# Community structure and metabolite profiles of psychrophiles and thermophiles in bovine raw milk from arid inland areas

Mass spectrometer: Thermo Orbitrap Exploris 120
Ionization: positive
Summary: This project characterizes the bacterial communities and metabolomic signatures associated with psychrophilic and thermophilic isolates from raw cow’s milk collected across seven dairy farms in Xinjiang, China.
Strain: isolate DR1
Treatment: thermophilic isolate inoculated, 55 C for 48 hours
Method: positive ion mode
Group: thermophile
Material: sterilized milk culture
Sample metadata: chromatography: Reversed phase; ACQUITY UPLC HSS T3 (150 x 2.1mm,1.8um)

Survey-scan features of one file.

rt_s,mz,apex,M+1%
99,239.150,3.3e5,12
99,261.132,7.2e4,-
99,127.039,1.7e5,-
99,298.098,1.5e5,15
99,124.087,1.2e5,-
100,126.972,1.4e5,-
100,139.983,3.1e5,-
101,128.951,1.1e5,-
101,125.987,1.6e5,-
102,115.964,1.5e5,-
102,124.087,1.3e5,-
103,149.024,3.5e5,-
103,115.964,1.4e5,-
104,115.964,1.3e5,-
106,235.145,6.5e5,14
107,124.087,1.3e5,9
108,115.964,1.4e5,-
109,115.964,1.3e5,-
110,229.155,1.5e5,-
112,126.055,7.9e4,-
113,293.162,5.7e5,-
113,139.983,3.2e5,-
114,115.964,1.3e5,-
114,294.165,9.0e4,-
114,110.020,7.0e5,-
114,125.987,1.5e5,-
118,115.964,1.4e5,8
118,110.020,6.9e5,-
118,126.972,1.3e5,-
119,209.139,3.5e5,13
120,227.176,6.9e4,-
120,178.134,5.2e5,12
120,231.121,2.9e5,10
120,115.964,1.3e5,-
121,110.020,6.7e5,-
121,115.964,1.3e5,-
123,256.999,1.9e5,-
123,289.089,7.0e4,31
123,110.020,6.6e5,-
123,291.146,3.3e5,15
123,171.055,2.1e5,21
123,258.007,2.0e5,10
123,180.087,7.5e4,-
123,346.082,6.2e4,-
123,576.163,5.9e4,41
123,179.041,3.6e5,14
123,165.536,1.3e5,-
123,275.009,7.3e4,-
123,180.041,6.9e4,-
123,298.025,6.8e4,-
123,262.129,5.5e4,-
124,307.187,1.9e5,-
124,362.054,1.7e5,-
124,315.041,2.0e5,-
124,356.067,7.5e4,-
124,300.085,7.1e4,-
124,316.049,6.1e4,-
125,273.135,2.8e5,16
125,188.071,1.9e5,-
125,115.964,1.3e5,-
125,205.098,1.4e5,-
127,156.039,5.5e5,-
128,162.999,2.5e5,-
128,125.987,1.7e5,-
128,148.019,9.7e4,-
129,143.040,1.4e5,-
129,114.066,1.3e5,-
129,165.983,7.0e4,-
129,149.024,3.9e5,-
129,265.197,2.3e5,-
129,100.510,3.8e5,-
129,287.889,5.8e4,-
129,234.948,5.7e4,-
130,126.972,1.6e5,-
130,120.024,1.6e5,-
130,257.186,6.3e4,-
130,158.003,5.5e5,-
130,391.285,2.6e5,34
130,202.032,1.3e5,-
130,331.917,9.2e4,-
130,118.065,1.4e5,-
130,202.035,1.3e5,-
130,265.698,1.2e5,-
130,203.042,9.3e4,-
130,137.016,5.8e4,-
130,301.971,5.4e4,-
130,139.983,3.4e5,-
130,167.978,1.6e5,-
130,299.973,1.1e5,-
131,201.046,2.6e5,-
131,176.014,1.2e5,-
131,316.975,6.2e4,-
131,112.018,1.9e5,-
131,119.073,1.0e5,-
131,140.982,5.6e4,-
131,183.021,1.0e5,-
131,141.010,8.9e4,-
132,127.039,1.8e5,-
132,277.167,1.5e5,-
132,184.486,7.6e4,-
132,124.087,1.1e5,-
132,131.975,3.1e5,-
133,190.994,1.8e5,-
133,436.343,5.8e4,-
133,118.030,8.3e4,-
133,175.977,5.4e4,-
134,149.024,3.6e5,-
135,115.964,1.3e5,-
135,324.218,6.8e4,-
136,110.020,6.4e5,-
137,110.020,6.6e5,-
140,112.018,1.4e5,-
140,231.171,7.0e4,13
141,100.510,2.7e5,-
141,115.964,1.3e5,-
141,126.972,1.3e5,-
144,316.213,2.3e5,-
145,100.510,2.8e5,-
145,300.202,1.9e5,-
145,283.176,1.9e5,15
146,110.020,6.6e5,-
147,115.964,1.2e5,-
148,149.024,3.5e5,-
149,125.987,1.3e5,-
150,120.024,1.2e5,-
150,163.133,5.7e4,-
151,110.020,6.3e5,-
152,333.153,1.5e5,15
152,115.964,1.2e5,-
152,110.020,6.4e5,-
153,114.965,5.7e4,-
155,115.964,1.2e5,-
157,100.510,2.7e5,-
159,110.020,6.2e5,-
159,115.964,1.1e5,-
160,110.020,6.1e5,-
163,110.020,6.0e5,-
164,149.024,3.4e5,-
165,110.020,6.7e5,-
166,115.964,1.2e5,-
166,149.024,3.3e5,-
172,149.024,3.5e5,-
173,124.087,9.8e4,-
173,100.510,2.5e5,-
176,124.087,1.1e5,-
177,110.020,6.2e5,-
178,110.020,6.4e5,-
180,253.165,6.5e4,-
182,149.024,3.2e5,-
182,110.020,6.2e5,-
182,100.510,2.3e5,-
183,387.192,6.7e4,30
184,264.189,8.3e4,-
187,110.020,6.4e5,-
187,149.024,3.3e5,-
187,115.964,1.1e5,-
190,100.510,2.6e5,-
191,110.020,6.5e5,-
191,149.024,3.3e5,-
191,293.192,2.3e5,36
191,585.376,7.2e4,-
191,124.087,1.3e5,-
191,169.050,7.9e4,-
193,130.159,6.7e5,-
194,131.163,5.8e4,-
194,110.020,6.8e5,-
196,110.020,6.9e5,-
199,163.039,1.2e5,14
199,202.181,2.4e5,15
199,202.048,5.5e4,-
200,208.134,7.1e4,-
201,256.191,3.0e5,-
201,125.986,1.3e5,-
201,115.964,9.1e4,-
201,192.139,6.2e4,-
201,193.139,5.5e4,-
202,768.538,1.7e5,43
202,302.197,5.5e4,-
202,349.184,9.8e4,-
202,327.202,3.2e5,18
202,271.178,1.4e5,33
202,111.969,1.2e5,-
202,405.218,5.8e4,-
203,100.510,2.6e5,-
203,252.160,6.8e4,-
203,629.402,5.8e4,-
203,315.205,2.3e5,43
203,273.135,6.6e4,-
204,115.964,9.3e4,-
205,113.096,7.1e4,-
205,127.039,1.5e5,-
205,227.500,1.9e5,41
206,124.087,2.2e5,-
206,223.155,3.3e5,-
206,245.136,3.8e5,12
206,250.130,7.5e4,-
206,198.993,6.5e4,-
207,271.189,6.1e4,-
207,280.858,1.1e5,39
207,293.192,9.6e4,-
